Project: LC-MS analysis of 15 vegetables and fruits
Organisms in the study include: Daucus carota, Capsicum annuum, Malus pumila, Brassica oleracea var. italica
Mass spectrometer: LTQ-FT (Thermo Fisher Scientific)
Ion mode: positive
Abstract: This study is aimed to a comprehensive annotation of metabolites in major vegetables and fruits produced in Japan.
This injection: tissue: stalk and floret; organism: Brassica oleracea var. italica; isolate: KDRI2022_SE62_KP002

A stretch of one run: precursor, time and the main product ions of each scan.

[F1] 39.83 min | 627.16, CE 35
strong (>30%): 303.13 305.19 466.22 467.22 610.56 611.48
medium (5-30%): 304.02 415.35 448.07 465.11 498.23 506.50 521.23 532.69 535.14 551.38 587.36 589.85 591.53 593.29 601.44 614.77

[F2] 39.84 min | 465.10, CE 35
strong (>30%): 303.03

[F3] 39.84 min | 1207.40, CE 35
strong (>30%): 1182.92 1186.04 1187.85 1188.83
medium (5-30%): 1125.50 1137.01 1138.01 1141.45 1150.04 1157.33 1166.80 1169.46 1174.09 1174.84 1176.47 1177.97 1179.20 1180.67 1181.75 1185.26 1190.74 1191.70

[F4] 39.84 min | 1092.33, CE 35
strong (>30%): 1057.83 1060.42 1063.03 1068.45 1070.97 1073.59 1079.27
medium (5-30%): 993.71 1047.19 1055.18 1061.08 1065.08 1065.93 1069.09 1071.79 1072.78 1074.50 1076.93 1077.89 1080.15
weak (<5%): 1045.19 1081.00

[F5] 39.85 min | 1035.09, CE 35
strong (>30%): 467.39 991.36 998.75 1005.91 1008.30 1009.29 1013.23 1014.45 1015.99 1016.63 1018.10 1019.40 1020.14
medium (5-30%): 401.27 943.56 966.66 997.65 999.54 1003.08 1021.47 1026.16 1031.64

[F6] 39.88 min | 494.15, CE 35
strong (>30%): 343.11 355.05 372.85
medium (5-30%): 207.06 219.06 248.93 337.28 476.24 485.86
weak (<5%): 309.07 323.37

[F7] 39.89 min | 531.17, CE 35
strong (>30%): 207.07 369.08
medium (5-30%): 286.26 346.29 351.05 398.66 462.20 498.67 513.07
weak (<5%): 175.17 241.10 487.26

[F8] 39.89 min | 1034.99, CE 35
strong (>30%): 995.81 998.70 1015.58 1016.67 1018.95
medium (5-30%): 347.31 380.37 383.31 384.34 455.26 467.24 595.35 613.41 675.51 712.07 757.46 872.22 983.62 993.09 994.94 1013.40 1021.38

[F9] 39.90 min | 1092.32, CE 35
strong (>30%): 1062.98 1071.18
medium (5-30%): 848.37 1035.84 1042.44 1051.72 1054.16 1055.35 1056.73 1059.67 1060.53 1065.25 1066.24 1067.27 1068.78 1073.47 1077.04 1079.46
weak (<5%): 484.27 595.30 1052.68 1058.46

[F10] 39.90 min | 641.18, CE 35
strong (>30%): 524.08 623.13
medium (5-30%): 496.22 595.16

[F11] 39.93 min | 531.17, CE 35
strong (>30%): 207.03 351.09 368.98
medium (5-30%): 175.07
weak (<5%): 291.09 513.89

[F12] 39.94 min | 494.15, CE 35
strong (>30%): 355.11 372.91
medium (5-30%): 207.04 218.89 248.97 343.16 403.27 417.53 432.51 454.62 476.07 476.85
weak (<5%): 337.34 392.96 470.59

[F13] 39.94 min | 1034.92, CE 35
strong (>30%): 926.64 944.43 1000.98 1005.90 1013.85 1016.10 1017.02 1018.07 1019.25 1021.21 1022.52
medium (5-30%): 622.10 755.43 792.37 830.92 857.90 872.30 949.40 962.36 1003.73 1009.39 1012.01

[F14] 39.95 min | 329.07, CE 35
strong (>30%): 283.02
medium (5-30%): 271.99
weak (<5%): 284.13

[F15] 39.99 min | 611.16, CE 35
strong (>30%): 287.94 449.08 450.26 574.59 594.01
medium (5-30%): 287.12 321.91 323.46 328.94 366.53 382.20 383.22 395.17 494.33 520.87 529.61 531.91 556.67 557.62 562.96 567.33 582.25

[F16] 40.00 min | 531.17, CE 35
strong (>30%): 207.07 369.10
medium (5-30%): 175.01 351.06

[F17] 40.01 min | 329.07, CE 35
strong (>30%): 283.02
medium (5-30%): 272.02

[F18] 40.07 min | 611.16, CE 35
strong (>30%): 449.23 450.19
medium (5-30%): 252.08 266.04 287.01 287.89 418.91 558.36 567.94 575.42 593.88 594.52 595.20
weak (<5%): 492.19

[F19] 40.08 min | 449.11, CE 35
strong (>30%): 287.03

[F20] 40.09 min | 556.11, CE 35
strong (>30%): 409.91 520.28 538.37
medium (5-30%): 183.75 200.83 291.31 301.10 305.22 308.34 341.21 393.28 394.34 417.23 419.20 422.41 450.22 457.78 476.27 483.44 502.31 527.67

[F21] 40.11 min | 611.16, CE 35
strong (>30%): 287.02 449.10

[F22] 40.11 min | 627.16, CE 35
strong (>30%): 303.05 465.03
weak (<5%): 345.07

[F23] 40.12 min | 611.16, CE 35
strong (>30%): 287.00 288.12 449.09 450.09
medium (5-30%): 594.24

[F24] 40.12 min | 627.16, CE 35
strong (>30%): 303.05 304.10 465.35 466.22
medium (5-30%): 228.83 341.96 346.00 395.67 430.19 447.97 609.21 610.49 611.81
weak (<5%): 345.13 370.06 613.63

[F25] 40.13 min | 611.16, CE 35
strong (>30%): 450.27 451.10
medium (5-30%): 287.09 288.00 289.16 449.18

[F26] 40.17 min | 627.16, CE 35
strong (>30%): 303.05 465.04

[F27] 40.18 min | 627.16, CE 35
strong (>30%): 303.96 465.38 466.25 552.98 610.48
medium (5-30%): 303.01 346.19 369.14 393.11 400.30 429.96 448.45 482.14 489.29 492.78 506.36 572.08 574.48 593.59 598.99 601.16 627.33

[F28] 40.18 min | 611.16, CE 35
strong (>30%): 450.09 451.05
medium (5-30%): 287.05 288.05 289.12 449.09 595.23

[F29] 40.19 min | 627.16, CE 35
strong (>30%): 303.12 304.32 305.14 465.61 466.51 467.16
medium (5-30%): 343.02 345.05 346.25 365.07 395.36 398.99 447.08 449.13 486.25 548.06 566.93 584.38 585.57 592.34 601.12 611.18

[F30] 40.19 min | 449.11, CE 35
strong (>30%): 287.03

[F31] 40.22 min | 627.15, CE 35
strong (>30%): 303.05
medium (5-30%): 465.00

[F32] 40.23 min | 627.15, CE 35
strong (>30%): 303.07 304.11 465.68 466.30
medium (5-30%): 315.87 340.94 342.87 345.88 359.35 432.36 448.33 464.35 473.50 485.93 518.49 546.83 572.10 573.29 583.19 584.50 595.35 609.99

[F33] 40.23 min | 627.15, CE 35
strong (>30%): 303.10 304.20 305.14 464.93 466.13 467.21 610.27 611.23
medium (5-30%): 438.21 447.39 448.13 453.99 496.66 535.05 536.02 537.23 564.24 569.31 571.13 575.35 593.28 620.01

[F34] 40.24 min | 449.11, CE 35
strong (>30%): 287.04

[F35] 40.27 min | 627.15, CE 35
strong (>30%): 303.09 304.10 305.15 467.07 585.59 610.44 611.48
medium (5-30%): 341.21 351.31 401.18 416.38 447.60 466.06 569.54 574.42 575.72 580.74 592.19 593.68 594.33 602.07 619.79

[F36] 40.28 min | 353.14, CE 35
strong (>30%): 335.04
medium (5-30%): 177.05 191.00 208.08 224.04 233.43 261.36 287.00 287.82 317.26 318.30 321.23 325.20 332.42 336.27 338.15 344.26
weak (<5%): 158.84 176.06 178.99 207.18 343.56

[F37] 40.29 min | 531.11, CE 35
strong (>30%): 410.03
medium (5-30%): 207.01 369.00

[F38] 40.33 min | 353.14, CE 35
strong (>30%): 335.10
medium (5-30%): 176.99 190.98 288.13 292.13 317.23 320.98 325.14 332.98 340.42 343.97 352.86
weak (<5%): 173.00 207.04 221.03 287.06 308.00 331.10

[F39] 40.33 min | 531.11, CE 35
strong (>30%): 409.98
medium (5-30%): 207.08 369.10

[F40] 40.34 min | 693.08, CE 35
strong (>30%): 473.22 530.52 574.37 577.02 617.23 666.71 674.27 675.39 680.33 681.07
medium (5-30%): 207.07 441.36 518.10 557.58 561.32 618.77 640.27 646.83 651.02 656.39 657.23 672.21

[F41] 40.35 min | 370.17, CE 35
strong (>30%): 335.16 352.26 352.89
medium (5-30%): 159.02 176.87 187.90 189.07 206.95 208.07 249.71 330.20 334.54 361.33
weak (<5%): 165.97

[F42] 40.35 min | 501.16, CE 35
strong (>30%): 176.94 321.14 339.06
medium (5-30%): 144.98 413.36 419.29 491.53
weak (<5%): 475.04 483.23 483.85

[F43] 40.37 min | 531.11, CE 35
strong (>30%): 410.00
medium (5-30%): 175.09 207.10 369.00
weak (<5%): 351.01

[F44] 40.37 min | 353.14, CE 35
strong (>30%): 335.22
medium (5-30%): 144.88 162.92 173.21 191.05 256.09 267.72 278.67 287.09 292.98 307.04 317.27 321.03 322.61 330.18 332.87 336.22 341.88 344.69 345.33
weak (<5%): 198.45 288.73

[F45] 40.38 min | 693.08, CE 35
strong (>30%): 360.25 369.22 473.21 574.50 656.47 657.45 674.21 675.04
medium (5-30%): 446.99 470.81 489.30 518.55 531.15 545.63 556.15 561.01 591.77 613.06 618.14 647.41 649.27 675.68

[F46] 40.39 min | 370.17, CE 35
strong (>30%): 335.06 352.64
medium (5-30%): 176.98 206.97 208.08 348.93 351.81
weak (<5%): 361.40

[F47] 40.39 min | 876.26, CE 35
strong (>30%): 369.10 531.01
medium (5-30%): 351.03 652.14

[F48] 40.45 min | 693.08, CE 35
strong (>30%): 360.28 473.20 574.32 650.75 674.00 675.09 683.86
medium (5-30%): 369.32 445.22 546.34 559.56 617.53 628.64 648.34 656.23 657.32 661.64 663.43 670.42 676.06 681.20 684.67

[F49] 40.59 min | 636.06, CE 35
strong (>30%): 555.88
medium (5-30%): 410.03 489.87 599.35 617.13 618.30

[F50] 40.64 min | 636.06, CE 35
strong (>30%): 555.86
medium (5-30%): 410.13 489.57
weak (<5%): 617.18

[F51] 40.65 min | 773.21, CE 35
strong (>30%): 449.10 611.15
medium (5-30%): 287.14 329.14 431.24 556.18 692.35 735.36 754.28
weak (<5%): 755.24

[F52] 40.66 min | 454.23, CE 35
strong (>30%): 204.00 205.02 220.06 292.21 293.29 308.18 437.28
medium (5-30%): 146.87 163.03 221.04 234.04 275.18 276.24 290.22 291.44 309.30 318.17 436.30 438.32
weak (<5%): 147.90 219.25

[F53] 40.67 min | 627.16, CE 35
strong (>30%): 303.14 465.12
medium (5-30%): 608.28 609.18 615.77

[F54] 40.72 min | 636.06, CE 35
strong (>30%): 555.89
medium (5-30%): 409.94 489.96 617.18 618.18
weak (<5%): 473.34

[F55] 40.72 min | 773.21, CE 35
strong (>30%): 287.05 449.14 611.24
medium (5-30%): 329.23 330.26 431.18 610.64 643.24 653.37 723.48 754.40 755.26
weak (<5%): 353.23 413.01 490.99 652.41 727.70 735.71

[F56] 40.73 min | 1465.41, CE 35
strong (>30%): 1359.86 1378.37 1423.16 1432.57 1435.45 1442.60 1444.45 1445.51
medium (5-30%): 1381.12 1447.90

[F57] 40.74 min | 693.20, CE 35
strong (>30%): 206.97 369.16 530.96 656.89 674.18 675.39
medium (5-30%): 351.06 368.56 410.23 490.44 502.63 547.21 564.13 571.35 593.67 610.39 631.28 632.62 655.86 660.40 661.96 667.44

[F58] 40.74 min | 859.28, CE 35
strong (>30%): 486.77 499.33 517.05 591.75 610.94 642.61 648.91 661.08 697.21 708.92 735.66 738.33 748.80 749.78 771.02 787.28 789.70 825.99 830.83 840.22 841.49 842.39

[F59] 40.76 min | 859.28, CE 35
strong (>30%): 487.35 517.13 534.99 671.28 679.33 689.48 793.71 808.50 817.40 820.05 824.99 826.58 841.41 844.71
medium (5-30%): 504.39 544.23 613.27 661.70 683.88 724.22 742.42 799.88

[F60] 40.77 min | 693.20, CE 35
strong (>30%): 207.05 368.99 530.64 656.36 674.17 675.01
medium (5-30%): 327.25 351.04 421.04 430.37 445.29 513.31 541.96 543.39 546.92 583.11 618.45 620.06 632.61 648.21 657.25 660.32

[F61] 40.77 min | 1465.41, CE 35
strong (>30%): 1341.21 1417.75 1423.76
medium (5-30%): 822.08 943.75 983.88 1057.02 1184.97 1273.13 1302.21 1407.10 1441.64

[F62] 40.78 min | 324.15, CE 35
strong (>30%): 268.12
medium (5-30%): 161.95

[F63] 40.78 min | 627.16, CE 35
strong (>30%): 303.06 465.05
medium (5-30%): 447.17 608.32 609.30 611.57
weak (<5%): 537.41 616.07
